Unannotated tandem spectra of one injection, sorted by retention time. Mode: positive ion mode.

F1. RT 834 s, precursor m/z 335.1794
90.9751 (I=62) 91.0813 (I=14) 125.0956 (I=47) 125.1269 (I=5) 137.0823 (I=31) 147.0408 (I=24) 160.0427 (I=22) 164.0747 (I=8) 176.1104 (I=8) 187.0181 (I=14) 199.1113 (I=80) 215.0897 (I=5) 244.2229 (I=16) 247.1283 (I=14) 248.8594 (I=64) 275.1195 (I=12) 279.1184 (I=20) 305.1748 (I=34) 317.7719 (I=5) 318.3418 (I=6) 320.7175 (I=9) 335.1815 (I=100)

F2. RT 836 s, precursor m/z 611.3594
100.0755 (I=35) 139.0739 (I=19) 167.0290 (I=6) 272.8615 (I=6) 301.1441 (I=4) 359.1396 (I=17) 385.1893 (I=10) 387.8963 (I=6) 407.4861 (I=4) 443.7476 (I=3) 477.2403 (I=10) 491.0673 (I=15) 504.9951 (I=4) 532.6649 (I=8) 543.2325 (I=16) 559.7957 (I=7) 570.3906 (I=3) 574.5673 (I=3) 576.6953 (I=12) 581.8268 (I=12) 586.7507 (I=23) 611.3576 (I=100)

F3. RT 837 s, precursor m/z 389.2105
99.0791 (I=21) 104.1056 (I=31) 139.0742 (I=34) 179.1029 (I=70) 203.0484 (I=26) 223.0965 (I=16) 239.1227 (I=53) 258.9059 (I=38) 262.8046 (I=55) 298.8264 (I=35) 299.1205 (I=22) 301.8449 (I=17) 304.1577 (I=18) 327.9647 (I=44) 328.0525 (I=17) 328.8304 (I=12) 344.1815 (I=28) 344.8471 (I=50) 346.2015 (I=27) 370.8111 (I=42) 375.2079 (I=26) 389.2129 (I=100)

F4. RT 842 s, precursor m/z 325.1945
62.0821 (I=9) 86.0964 (I=100) 89.0620 (I=12) 89.0708 (I=5) 111.0059 (I=14) 122.0826 (I=6) 137.0349 (I=22) 139.0746 (I=34) 159.0347 (I=27) 163.0761 (I=64) 170.0651 (I=27) 181.1008 (I=36) 192.0330 (I=12) 223.1274 (I=29) 227.0892 (I=23) 233.1626 (I=48) 251.1246 (I=16) 251.1626 (I=22) 268.8678 (I=9) 293.1678 (I=7) 299.0356 (I=27) 325.1942 (I=11)

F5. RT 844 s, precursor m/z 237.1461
79.0540 (I=14) 79.0651 (I=2) 84.9588 (I=100) 84.9988 (I=6) 93.9758 (I=33) 117.8665 (I=4) 123.9698 (I=19) 136.9811 (I=17) 137.9141 (I=10) 155.0939 (I=86) 163.0768 (I=9) 192.8829 (I=8) 222.9463 (I=7) 223.0034 (I=4) 227.0952 (I=9) 227.2578 (I=4)

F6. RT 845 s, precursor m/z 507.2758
133.0837 (I=4) 193.0225 (I=9) 216.9214 (I=6) 238.8428 (I=4) 323.1128 (I=5) 328.8891 (I=5) 333.1661 (I=6) 370.8143 (I=10) 382.8447 (I=11) 398.0692 (I=4) 399.9956 (I=5) 418.7850 (I=9) 419.0664 (I=4) 420.2416 (I=3) 444.8952 (I=5) 445.7326 (I=7) 446.7956 (I=3) 463.1890 (I=3) 487.2462 (I=7) 488.9507 (I=4) 489.2575 (I=11) 507.2767 (I=100)

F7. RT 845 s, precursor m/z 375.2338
83.0833 (I=12) 125.0965 (I=6) 133.0989 (I=4) 138.9635 (I=11) 144.9282 (I=11) 177.8561 (I=2) 250.9120 (I=15) 250.9756 (I=1) 276.1959 (I=6) 276.2340 (I=1) 288.0971 (I=2) 289.0485 (I=5) 289.1378 (I=3) 299.1791 (I=1) 319.2046 (I=6) 330.1644 (I=8) 333.1714 (I=3) 341.3698 (I=2) 360.1842 (I=5) 364.7602 (I=7) 375.2336 (I=100)

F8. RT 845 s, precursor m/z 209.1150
81.9521 (I=38) 88.9518 (I=100) 93.0717 (I=48) 93.1045 (I=3) 110.0861 (I=10) 119.0826 (I=49) 119.1037 (I=10) 127.9482 (I=65) 127.9839 (I=6) 137.0447 (I=80) 137.0666 (I=14) 142.0388 (I=29) 165.0659 (I=29)

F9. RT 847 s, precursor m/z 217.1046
67.0549 (I=80) 81.0690 (I=3) 84.9580 (I=49) 84.9832 (I=5) 93.9753 (I=44) 109.8976 (I=25) 109.9210 (I=5) 111.0418 (I=18) 111.0634 (I=3) 112.9884 (I=68) 113.0315 (I=8) 115.0056 (I=25) 140.1008 (I=14) 146.1271 (I=8) 146.9322 (I=75) 146.9834 (I=7) 160.0843 (I=37) 161.0825 (I=31) 199.1066 (I=17) 199.1291 (I=4) 209.0887 (I=6) 217.1055 (I=100)

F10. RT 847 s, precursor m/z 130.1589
60.9875 (I=27) 61.0031 (I=6) 62.9287 (I=100) 62.9589 (I=6) 63.9280 (I=12) 63.9427 (I=2) 73.0063 (I=2) 89.9068 (I=14) 90.9014 (I=32) 116.0669 (I=11) 130.1562 (I=56)

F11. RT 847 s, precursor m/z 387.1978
89.0589 (I=4) 91.0513 (I=14) 123.1210 (I=3) 200.2430 (I=3) 202.1040 (I=5) 209.1915 (I=2) 216.8722 (I=5) 251.1143 (I=6) 255.1161 (I=2) 267.0865 (I=7) 324.8356 (I=5) 324.8684 (I=1) 325.2685 (I=1) 329.2100 (I=2) 337.8632 (I=9) 343.8334 (I=7) 345.1215 (I=5) 352.8683 (I=2) 372.0184 (I=5) 373.3253 (I=5) 382.3280 (I=2) 387.1989 (I=100)

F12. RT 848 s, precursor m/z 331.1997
80.9466 (I=46) 80.9879 (I=3) 85.0028 (I=2) 89.8979 (I=2) 96.0805 (I=14) 119.0828 (I=32) 159.0662 (I=36) 159.1039 (I=5) 162.0073 (I=12) 174.1464 (I=17) 174.1858 (I=1) 217.0827 (I=15) 221.0822 (I=9) 224.0081 (I=18) 230.1162 (I=12) 247.0985 (I=13) 262.9240 (I=24) 262.9712 (I=2) 265.0681 (I=2) 323.1082 (I=3) 331.2038 (I=100)

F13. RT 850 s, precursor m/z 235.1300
105.0708 (I=59) 105.1012 (I=7) 112.9675 (I=57) 177.1234 (I=100) 177.1370 (I=39) 177.1740 (I=9) 186.7943 (I=22) 235.1280 (I=47)

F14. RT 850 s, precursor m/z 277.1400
80.9475 (I=18) 97.0629 (I=73) 97.1061 (I=3) 107.0868 (I=52) 129.8723 (I=33) 156.8868 (I=6) 163.1050 (I=19) 177.8719 (I=43) 177.9199 (I=2) 221.1145 (I=100) 221.1780 (I=4) 221.8774 (I=5) 237.0750 (I=19) 245.0891 (I=52) 245.1178 (I=11) 245.1552 (I=4) 262.8302 (I=5)

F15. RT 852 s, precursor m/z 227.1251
71.8958 (I=9) 88.0216 (I=100) 88.0608 (I=9) 90.9763 (I=61) 91.0539 (I=29) 93.0556 (I=49) 93.0825 (I=4) 109.0985 (I=36) 115.9941 (I=30) 116.0369 (I=2) 151.1142 (I=19) 177.1226 (I=83) 177.1823 (I=4)

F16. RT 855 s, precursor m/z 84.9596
75.9860 (I=100) 78.9643 (I=20) 80.0010 (I=19) 84.9592 (I=33)

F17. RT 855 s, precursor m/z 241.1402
69.0340 (I=58) 84.9580 (I=96) 95.0837 (I=78) 95.1263 (I=5) 126.0528 (I=100) 152.8932 (I=68) 162.9025 (I=67) 183.1030 (I=44) 183.1466 (I=4) 193.7825 (I=15) 236.1170 (I=10) 238.9411 (I=9)

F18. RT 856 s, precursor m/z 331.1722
79.0112 (I=46) 82.9437 (I=58) 83.0820 (I=16) 109.0647 (I=56) 123.1155 (I=25) 128.0602 (I=45) 135.0024 (I=85) 137.0402 (I=24) 139.0713 (I=74) 143.9952 (I=63) 145.0954 (I=31) 147.0793 (I=47) 168.8891 (I=85) 195.8829 (I=19) 214.0251 (I=28) 214.8886 (I=47) 228.1568 (I=27) 232.1302 (I=32) 236.1014 (I=29) 275.1056 (I=38) 316.1748 (I=51) 331.1701 (I=100)

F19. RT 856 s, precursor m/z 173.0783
73.8899 (I=6) 93.0665 (I=10) 96.9600 (I=50) 97.8902 (I=27) 97.9636 (I=61) 98.0062 (I=4) 101.9387 (I=100) 101.9790 (I=9) 111.0438 (I=28) 112.8429 (I=16) 119.0848 (I=47) 132.0764 (I=46) 132.1219 (I=6) 132.9799 (I=84) 133.0123 (I=5) 133.0282 (I=3) 143.8156 (I=23) 162.2033 (I=6)

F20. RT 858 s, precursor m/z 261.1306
62.8933 (I=3) 70.0930 (I=3) 81.0618 (I=3) 84.0063 (I=1) 84.9581 (I=6) 95.0834 (I=13) 95.1274 (I=1) 130.9916 (I=4) 131.0164 (I=1) 133.1354 (I=3) 134.9999 (I=3) 163.0690 (I=16) 163.1301 (I=1) 191.0845 (I=6) 220.9225 (I=9) 261.1301 (I=100)

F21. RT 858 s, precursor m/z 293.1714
80.9465 (I=36) 81.9515 (I=84) 81.9796 (I=8) 89.8716 (I=21) 95.0463 (I=14) 135.0814 (I=62) 135.1226 (I=5) 172.8618 (I=58) 183.0626 (I=37) 185.1158 (I=39) 200.1183 (I=22) 200.1435 (I=3) 211.1029 (I=7) 234.1279 (I=18) 237.1119 (I=45) 246.2305 (I=15) 263.1274 (I=49) 263.1746 (I=4) 264.1593 (I=38) 269.0423 (I=31) 275.1579 (I=37) 293.1718 (I=100)

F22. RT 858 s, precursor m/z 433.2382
82.9457 (I=47) 140.1132 (I=7) 202.1031 (I=35) 220.9339 (I=20) 227.1529 (I=9) 251.1210 (I=24) 263.1802 (I=22) 265.0931 (I=37) 273.1554 (I=16) 299.9214 (I=12) 304.9293 (I=8) 313.2147 (I=19) 314.7937 (I=18) 321.3412 (I=7) 348.0973 (I=27) 352.7811 (I=7) 360.9866 (I=7) 361.2113 (I=14) 368.3577 (I=11) 375.1368 (I=42) 377.1867 (I=14) 433.2379 (I=100)

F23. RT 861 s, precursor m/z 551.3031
90.9768 (I=5) 177.0872 (I=12) 177.1094 (I=10) 190.0964 (I=8) 267.1784 (I=5) 279.1526 (I=4) 288.9207 (I=12) 319.1119 (I=5) 346.9598 (I=6) 354.2000 (I=6) 389.1863 (I=11) 420.2167 (I=11) 437.2492 (I=5) 449.0294 (I=4) 473.7396 (I=7) 479.2236 (I=4) 483.8011 (I=4) 486.9347 (I=4) 493.2986 (I=14) 498.0480 (I=5) 535.9531 (I=7) 551.3010 (I=100)

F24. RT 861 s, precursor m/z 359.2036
90.0612 (I=19) 119.0840 (I=22) 151.1133 (I=27) 152.1398 (I=41) 165.0497 (I=19) 170.9421 (I=69) 170.9683 (I=12) 238.2174 (I=56) 251.1959 (I=23) 251.2124 (I=12) 254.8956 (I=50) 261.1102 (I=9) 267.1736 (I=16) 273.8484 (I=39) 303.1109 (I=39) 314.1937 (I=53) 327.1732 (I=100) 327.8059 (I=9) 328.7039 (I=10) 329.1922 (I=23) 341.1910 (I=39) 343.3785 (I=16)

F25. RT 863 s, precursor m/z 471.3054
80.9468 (I=7) 83.0857 (I=7) 84.0425 (I=8) 90.9757 (I=10) 109.0265 (I=13) 123.1155 (I=7) 124.1164 (I=15) 140.9696 (I=10) 170.1154 (I=7) 202.1076 (I=29) 203.1093 (I=17) 256.1182 (I=7) 283.1139 (I=6) 284.1819 (I=13) 305.0709 (I=10) 311.8057 (I=13) 327.1996 (I=9) 331.1862 (I=39) 371.2156 (I=55) 372.2193 (I=25) 426.2726 (I=6) 471.3043 (I=100)

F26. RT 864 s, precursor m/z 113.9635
60.9844 (I=14) 62.0885 (I=5) 72.9366 (I=100) 72.9842 (I=17) 79.8821 (I=2) 86.0172 (I=18) 88.9806 (I=13) 94.0457 (I=8)

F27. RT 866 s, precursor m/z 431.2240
77.0957 (I=2) 80.9457 (I=3) 81.0704 (I=3) 90.9773 (I=2) 112.9918 (I=3) 244.1006 (I=1) 247.1284 (I=5) 270.9031 (I=2) 272.8600 (I=3) 296.9032 (I=2) 343.9226 (I=2) 351.8436 (I=2) 355.7783 (I=5) 361.2180 (I=3) 369.1859 (I=3) 371.8212 (I=2) 375.1729 (I=1) 387.0953 (I=2) 396.1971 (I=1) 398.7971 (I=1) 416.2084 (I=2) 431.2248 (I=100)

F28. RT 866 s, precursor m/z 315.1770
65.0372 (I=21) 84.8707 (I=5) 85.0667 (I=10) 86.0952 (I=18) 86.1225 (I=3) 88.0374 (I=2) 102.0897 (I=14) 102.1336 (I=1) 111.0214 (I=5) 130.9368 (I=12) 146.1176 (I=3) 202.8804 (I=6) 233.0515 (I=7) 237.9219 (I=6) 237.9540 (I=1) 238.1918 (I=8) 246.8314 (I=6) 254.8863 (I=11) 257.0974 (I=9) 259.1209 (I=7) 281.1397 (I=6) 315.1764 (I=100)

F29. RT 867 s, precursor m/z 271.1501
112.9585 (I=29) 112.9915 (I=3) 113.0036 (I=2) 116.0706 (I=15) 122.9416 (I=4) 145.8917 (I=2) 159.2009 (I=7) 176.2258 (I=4) 189.0093 (I=26) 190.8510 (I=21) 190.9014 (I=2) 197.8173 (I=1) 202.0829 (I=5) 221.0132 (I=7) 222.8424 (I=3) 239.0833 (I=17) 239.1184 (I=1) 267.7768 (I=3) 271.1515 (I=100)

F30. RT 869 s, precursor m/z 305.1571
80.9479 (I=35) 80.9873 (I=1) 153.0298 (I=4) 161.0940 (I=4) 179.0401 (I=10) 179.0781 (I=1) 205.1461 (I=8) 205.1753 (I=1) 263.1583 (I=9) 275.2796 (I=1) 289.3148 (I=4) 290.7010 (I=2) 305.1559 (I=100)

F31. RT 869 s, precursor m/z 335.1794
67.0146 (I=47) 67.0387 (I=4) 67.0502 (I=2) 84.9577 (I=50) 112.9834 (I=4) 142.1842 (I=6) 150.0267 (I=46) 153.1228 (I=10) 159.0400 (I=32) 159.0951 (I=2) 164.0699 (I=3) 176.0672 (I=21) 177.0700 (I=45) 177.0956 (I=10) 177.1195 (I=3) 217.1177 (I=35) 217.1867 (I=2) 222.0901 (I=8) 277.1427 (I=7) 305.1676 (I=24) 319.1928 (I=5) 335.1794 (I=100)

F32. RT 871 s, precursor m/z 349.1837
80.9484 (I=40) 81.0688 (I=7) 83.0087 (I=4) 138.0245 (I=3) 140.9646 (I=24) 140.9882 (I=4) 143.1040 (I=15) 144.8221 (I=10) 181.0791 (I=17) 186.9113 (I=22) 204.1749 (I=5) 223.0155 (I=16) 240.8834 (I=4) 263.1970 (I=7) 291.1498 (I=6) 294.1690 (I=9) 296.9932 (I=3) 313.1059 (I=3) 316.1810 (I=16) 317.1334 (I=16) 334.2312 (I=18) 349.1875 (I=100)

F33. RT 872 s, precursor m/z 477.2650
73.0266 (I=14) 90.9769 (I=28) 103.0749 (I=13) 128.9544 (I=14) 169.2062 (I=3) 216.9226 (I=13) 265.9332 (I=4) 274.1348 (I=8) 311.0900 (I=10) 319.1891 (I=8) 328.9310 (I=16) 334.0953 (I=9) 361.1976 (I=6) 367.0071 (I=9) 405.9971 (I=16) 410.7998 (I=16) 419.2010 (I=5) 431.7992 (I=11) 436.0199 (I=2) 459.2567 (I=5) 474.9781 (I=2) 477.2668 (I=100)

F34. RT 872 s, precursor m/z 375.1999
82.9401 (I=17) 89.0470 (I=15) 89.0566 (I=13) 123.1156 (I=12) 135.9941 (I=45) 159.9793 (I=7) 172.1159 (I=25) 174.0626 (I=5) 182.9273 (I=24) 207.7548 (I=5) 211.8676 (I=7) 231.1347 (I=29) 233.1087 (I=11) 289.1270 (I=11) 293.1291 (I=17) 299.1855 (I=5) 305.1729 (I=8) 317.1893 (I=11) 356.9779 (I=10) 357.1643 (I=15) 359.1806 (I=33) 375.2028 (I=100)

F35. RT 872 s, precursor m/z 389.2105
107.0256 (I=21) 131.0858 (I=24) 159.9901 (I=15) 214.9174 (I=27) 216.9782 (I=17) 235.0909 (I=56) 253.0491 (I=41) 261.1060 (I=18) 261.1324 (I=26) 273.1097 (I=15) 274.1334 (I=11) 288.7543 (I=27) 289.1017 (I=37) 296.0911 (I=23) 317.1722 (I=12) 329.0326 (I=13) 331.1785 (I=15) 352.0999 (I=11) 371.2043 (I=30) 372.3055 (I=13) 374.1869 (I=13) 389.2105 (I=100)

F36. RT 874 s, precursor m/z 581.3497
89.0593 (I=14) 133.0848 (I=3) 216.1253 (I=3) 220.1366 (I=4) 243.1780 (I=2) 259.0904 (I=3) 308.8694 (I=2) 313.0458 (I=5) 432.7946 (I=5) 447.8318 (I=2) 449.0638 (I=3) 458.6976 (I=1) 463.0364 (I=3) 483.2485 (I=2) 484.7189 (I=2) 486.8141 (I=2) 503.6652 (I=2) 523.3096 (I=2) 532.9035 (I=5) 561.9614 (I=3) 573.8508 (I=2) 581.3498 (I=100)

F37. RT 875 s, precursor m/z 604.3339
213.2392 (I=1) 337.1667 (I=2) 346.9556 (I=2) 377.9568 (I=5) 403.9893 (I=3) 413.8629 (I=10) 428.7377 (I=5) 437.8044 (I=5) 490.6874 (I=5) 502.8692 (I=3) 518.2925 (I=3) 529.3221 (I=3) 538.8746 (I=1) 546.7134 (I=3) 558.7751 (I=2) 564.7924 (I=3) 565.1136 (I=1) 601.8021 (I=1) 604.3333 (I=100)

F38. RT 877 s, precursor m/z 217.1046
63.0611 (I=10) 71.0484 (I=100) 71.0837 (I=6) 71.0927 (I=7) 80.9462 (I=25) 84.9580 (I=47) 84.9785 (I=8) 111.0763 (I=22) 137.9238 (I=42) 137.9597 (I=4) 142.1560 (I=9) 142.9774 (I=13) 149.8936 (I=6) 172.8625 (I=19) 176.9616 (I=36) 177.0211 (I=4) 180.9187 (I=32) 209.8693 (I=7) 212.8846 (I=76) 212.9357 (I=6) 217.1046 (I=33)

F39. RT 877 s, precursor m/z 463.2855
100.0345 (I=2) 120.9669 (I=2) 150.0305 (I=3) 224.1276 (I=7) 247.1337 (I=2) 270.9825 (I=2) 271.2998 (I=3) 274.1479 (I=2) 277.1364 (I=4) 283.0290 (I=6) 288.7157 (I=3) 319.1638 (I=2) 335.0429 (I=4) 356.7739 (I=3) 368.8003 (I=8) 387.3148 (I=4) 395.9130 (I=3) 419.2378 (I=5) 445.2192 (I=5) 451.3056 (I=2) 460.8175 (I=2) 463.2845 (I=100)

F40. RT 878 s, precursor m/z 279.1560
80.9464 (I=49) 91.0100 (I=47) 93.0590 (I=9) 103.0398 (I=100) 133.9190 (I=8) 151.0721 (I=38) 155.0706 (I=31) 159.8552 (I=8) 180.9129 (I=40) 192.0731 (I=65) 204.1076 (I=73) 233.0656 (I=37) 240.0581 (I=67) 240.1487 (I=4) 261.1417 (I=27) 263.1231 (I=36) 263.1570 (I=6) 279.1528 (I=80)

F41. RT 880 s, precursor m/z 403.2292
150.0617 (I=4) 162.0140 (I=9) 171.1112 (I=11) 174.8586 (I=7) 194.8779 (I=5) 204.0043 (I=20) 223.0919 (I=13) 245.1136 (I=12) 250.0762 (I=21) 271.0945 (I=15) 281.9746 (I=7) 288.9197 (I=11) 324.8699 (I=10) 327.8982 (I=7) 343.0296 (I=4) 371.2022 (I=100) 371.2837 (I=3) 372.2053 (I=82) 373.1922 (I=8) 385.2158 (I=9) 394.2210 (I=4) 403.2303 (I=84)

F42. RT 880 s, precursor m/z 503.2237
76.0069 (I=8) 77.0165 (I=54) 79.0117 (I=9) 123.0395 (I=4) 179.0651 (I=4) 193.0704 (I=3) 235.0779 (I=52) 236.0813 (I=4) 259.1713 (I=3) 261.1768 (I=3) 298.9399 (I=4) 323.8220 (I=4) 331.0074 (I=5) 342.7172 (I=9) 372.8934 (I=3) 378.8100 (I=3) 439.2747 (I=3) 447.1598 (I=100) 448.1623 (I=18) 448.8169 (I=3) 449.1586 (I=15) 471.2537 (I=4)

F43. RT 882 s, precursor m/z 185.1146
69.0325 (I=79) 81.0687 (I=35) 81.0905 (I=3) 84.9599 (I=100) 85.0020 (I=4) 88.0222 (I=38) 88.0473 (I=5) 96.9938 (I=27) 97.9899 (I=76) 98.0372 (I=3) 98.9611 (I=60) 99.0885 (I=5) 100.9702 (I=16) 102.9305 (I=41) 103.9062 (I=3) 104.9574 (I=41) 106.9720 (I=21) 107.0180 (I=3) 111.0527 (I=7) 130.1548 (I=13) 132.8431 (I=9) 178.2081 (I=3)

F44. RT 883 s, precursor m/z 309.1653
80.0223 (I=29) 91.0364 (I=24) 110.0693 (I=69) 177.0848 (I=44) 181.0818 (I=100) 181.1273 (I=6) 184.9233 (I=37) 201.1458 (I=7) 204.8997 (I=55) 219.0970 (I=68) 226.2205 (I=7) 228.8762 (I=20) 235.1270 (I=39) 237.1058 (I=45) 251.1196 (I=25) 257.1374 (I=29) 265.1771 (I=75) 265.2238 (I=7) 268.1173 (I=52) 277.1370 (I=67) 279.8658 (I=8) 291.1536 (I=58)

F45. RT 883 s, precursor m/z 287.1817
67.0555 (I=33) 77.0039 (I=15) 82.9597 (I=56) 83.9153 (I=30) 84.9304 (I=20) 84.9590 (I=75) 84.9967 (I=6) 90.9770 (I=91) 110.1052 (I=37) 122.1100 (I=23) 124.9752 (I=13) 165.8330 (I=6) 182.0800 (I=21) 193.8559 (I=13) 213.1805 (I=6) 227.2033 (I=7) 245.1683 (I=36) 259.1341 (I=23) 271.1265 (I=67) 275.7488 (I=5) 287.1832 (I=100)

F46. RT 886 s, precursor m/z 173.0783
67.0037 (I=17) 70.0651 (I=38) 72.9368 (I=100) 72.9699 (I=4) 86.9486 (I=18) 90.9037 (I=51) 90.9467 (I=4) 96.9422 (I=51) 96.9611 (I=77) 98.9939 (I=47) 99.0353 (I=2) 100.9320 (I=67) 100.9731 (I=5) 101.9403 (I=11) 104.0481 (I=46) 132.0029 (I=29)

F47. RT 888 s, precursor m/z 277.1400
80.9467 (I=53) 107.0236 (I=55) 116.0371 (I=32) 134.0592 (I=49) 145.0166 (I=75) 145.0673 (I=4) 162.8773 (I=100) 162.9360 (I=3) 163.0445 (I=53) 171.0327 (I=52) 179.0631 (I=30) 184.1332 (I=49) 184.1694 (I=8) 193.8848 (I=40) 194.0481 (I=16) 194.1790 (I=22) 194.8577 (I=36) 201.8846 (I=28) 220.0617 (I=10) 220.8690 (I=21) 245.0773 (I=8) 277.1404 (I=45)

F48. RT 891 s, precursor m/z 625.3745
80.0549 (I=11) 141.0455 (I=2) 167.0394 (I=3) 232.0890 (I=2) 288.9195 (I=4) 291.1885 (I=7) 303.0509 (I=2) 323.3309 (I=3) 338.7587 (I=2) 353.1174 (I=6) 446.3981 (I=1) 453.1775 (I=2) 483.4318 (I=2) 492.8129 (I=10) 495.3145 (I=2) 500.7470 (I=4) 535.6655 (I=5) 539.1390 (I=2) 540.6823 (I=4) 584.0469 (I=3) 607.9659 (I=8) 625.3752 (I=100)

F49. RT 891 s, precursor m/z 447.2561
77.0167 (I=13) 106.9476 (I=7) 110.0124 (I=4) 167.0351 (I=14) 185.1152 (I=3) 193.0458 (I=13) 223.0965 (I=8) 237.0771 (I=10) 253.9968 (I=11) 262.8623 (I=3) 293.0409 (I=3) 317.1216 (I=7) 345.2568 (I=4) 352.8310 (I=8) 375.2107 (I=10) 383.9565 (I=16) 402.0939 (I=8) 402.8447 (I=4) 415.2232 (I=37) 416.2349 (I=12) 416.3934 (I=4) 447.2563 (I=100)

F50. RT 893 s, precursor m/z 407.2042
97.0258 (I=1) 109.0640 (I=1) 149.0558 (I=1) 173.0779 (I=2) 181.0809 (I=1) 215.0885 (I=28) 216.0928 (I=2) 223.0880 (I=1) 251.1257 (I=1) 376.2011 (I=1) 389.1923 (I=1) 407.2028 (I=100)

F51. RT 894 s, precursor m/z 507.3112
85.9976 (I=5) 125.0922 (I=4) 237.0918 (I=2) 238.1772 (I=6) 288.9222 (I=11) 288.9706 (I=1) 291.1140 (I=3) 307.1144 (I=5) 307.1455 (I=8) 314.9940 (I=5) 351.1363 (I=2) 371.0280 (I=4) 381.8975 (I=5) 391.7801 (I=2) 427.7419 (I=4) 431.7441 (I=3) 434.8366 (I=2) 449.2640 (I=5) 449.3015 (I=1) 451.1882 (I=11) 460.2624 (I=2) 507.3121 (I=100)

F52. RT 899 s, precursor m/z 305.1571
89.0598 (I=23) 89.0811 (I=3) 90.9760 (I=4) 99.0404 (I=7) 120.9852 (I=5) 135.0446 (I=5) 137.0538 (I=5) 137.0660 (I=3) 146.9096 (I=13) 161.1864 (I=2) 185.1484 (I=9) 200.0155 (I=2) 202.1023 (I=6) 203.8654 (I=8) 215.9533 (I=10) 264.0675 (I=7) 273.2758 (I=3) 275.1608 (I=9) 276.1196 (I=12) 286.9297 (I=2) 287.2188 (I=7) 305.1558 (I=100)

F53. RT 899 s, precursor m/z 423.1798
89.0592 (I=64) 90.9738 (I=33) 93.0672 (I=58) 102.0669 (I=23) 123.0405 (I=100) 133.0852 (I=39) 133.9821 (I=12) 144.0750 (I=50) 166.0060 (I=48) 179.0650 (I=29) 207.0996 (I=30) 223.1275 (I=18) 237.1078 (I=18) 265.1378 (I=47) 289.8279 (I=34) 293.1760 (I=35) 294.1407 (I=28) 320.1895 (I=12) 337.2365 (I=18) 347.1704 (I=24) 383.1640 (I=24) 407.1506 (I=12)

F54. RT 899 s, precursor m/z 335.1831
67.0509 (I=5) 89.0598 (I=22) 123.0800 (I=20) 142.1236 (I=28) 149.0541 (I=29) 174.0912 (I=4) 183.0739 (I=7) 192.9904 (I=26) 202.1128 (I=31) 214.0339 (I=14) 219.8721 (I=14) 220.9871 (I=10) 253.7963 (I=4) 253.9549 (I=6) 261.1402 (I=19) 303.1345 (I=13) 305.1298 (I=4) 305.1680 (I=13) 318.8740 (I=18) 319.1865 (I=9) 320.2690 (I=7) 335.1790 (I=100)

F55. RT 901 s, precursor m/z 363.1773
80.9462 (I=1) 90.9752 (I=11) 108.0891 (I=2) 124.0405 (I=6) 145.0143 (I=2) 161.0336 (I=3) 162.1109 (I=1) 190.9419 (I=3) 207.0949 (I=2) 219.0967 (I=4) 227.8735 (I=3) 236.0954 (I=1) 260.1648 (I=2) 265.1363 (I=1) 292.1509 (I=2) 303.1086 (I=1) 310.9081 (I=1) 319.1945 (I=2) 348.2563 (I=1) 348.3630 (I=1) 360.3390 (I=1) 363.1770 (I=100)

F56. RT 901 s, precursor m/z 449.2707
70.0641 (I=4) 80.9465 (I=4) 89.0586 (I=4) 117.0897 (I=5) 123.0396 (I=3) 133.0620 (I=4) 133.0826 (I=5) 177.1095 (I=7) 184.1296 (I=8) 187.1230 (I=10) 188.0881 (I=12) 216.9106 (I=9) 229.0788 (I=4) 267.1198 (I=3) 286.1462 (I=4) 297.1274 (I=14) 335.1522 (I=5) 362.7787 (I=3) 373.1403 (I=3) 390.9757 (I=9) 438.2268 (I=4) 449.2689 (I=100)

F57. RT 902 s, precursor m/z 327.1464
80.9476 (I=100) 80.9799 (I=7) 80.9960 (I=6) 111.0797 (I=34) 121.0644 (I=31) 125.0190 (I=31) 130.9568 (I=11) 135.1328 (I=15) 137.0551 (I=88) 144.0615 (I=56) 164.8715 (I=66) 166.8531 (I=22) 181.0633 (I=25) 198.9299 (I=89) 198.9909 (I=7) 204.8865 (I=37) 226.8708 (I=20) 229.1029 (I=32) 231.1726 (I=21) 234.8618 (I=7) 235.1342 (I=13) 308.0304 (I=56)

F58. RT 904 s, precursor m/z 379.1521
80.9489 (I=57) 90.9747 (I=42) 133.0612 (I=48) 150.0888 (I=19) 153.0489 (I=26) 202.8961 (I=36) 207.0993 (I=25) 233.1116 (I=36) 236.9157 (I=100) 248.8414 (I=18) 251.1218 (I=34) 265.0287 (I=38) 278.2077 (I=23) 291.1758 (I=60) 317.9769 (I=35) 320.8528 (I=18) 321.2486 (I=27) 331.1826 (I=24) 335.3991 (I=26) 352.1763 (I=59) 360.9787 (I=16) 361.1988 (I=34)

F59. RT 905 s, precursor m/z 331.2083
77.0160 (I=15) 77.0529 (I=1) 111.0397 (I=7) 111.0676 (I=1) 123.1153 (I=7) 138.9146 (I=9) 160.9658 (I=1) 164.1175 (I=1) 228.0174 (I=5) 237.1237 (I=6) 237.1682 (I=1) 247.0907 (I=4) 247.1385 (I=1) 259.1256 (I=16) 259.1897 (I=1) 261.9420 (I=1) 265.1768 (I=11) 275.0896 (I=3) 328.1109 (I=1) 328.1620 (I=2) 331.2086 (I=100)

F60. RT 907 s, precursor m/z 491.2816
70.0649 (I=2) 80.9473 (I=3) 82.9453 (I=3) 162.9413 (I=3) 220.9375 (I=2) 221.1177 (I=4) 262.9198 (I=2) 304.0416 (I=4) 305.1823 (I=4) 308.1203 (I=5) 380.7863 (I=5) 389.2013 (I=2) 418.0503 (I=5) 445.2374 (I=2) 448.2389 (I=7) 459.2586 (I=21) 459.4943 (I=2) 459.7769 (I=2) 460.2593 (I=3) 469.2539 (I=7) 473.2583 (I=3) 491.2803 (I=100)

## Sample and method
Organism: Homo sapiens
MS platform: 6540 Q-TOF LC/MS
Preparation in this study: Intracellular metabolites extracted with cold acetonitrile/water and methanol:ACN:water; HSS T3 C18 reversed-phase UPLC, Agilent 6540 Q-TOF, positive mode, data-dependent MS/MS.
Material: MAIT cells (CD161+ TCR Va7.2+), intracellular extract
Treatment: IL-12/IL-18 cytokines
Time: 16 h
Title: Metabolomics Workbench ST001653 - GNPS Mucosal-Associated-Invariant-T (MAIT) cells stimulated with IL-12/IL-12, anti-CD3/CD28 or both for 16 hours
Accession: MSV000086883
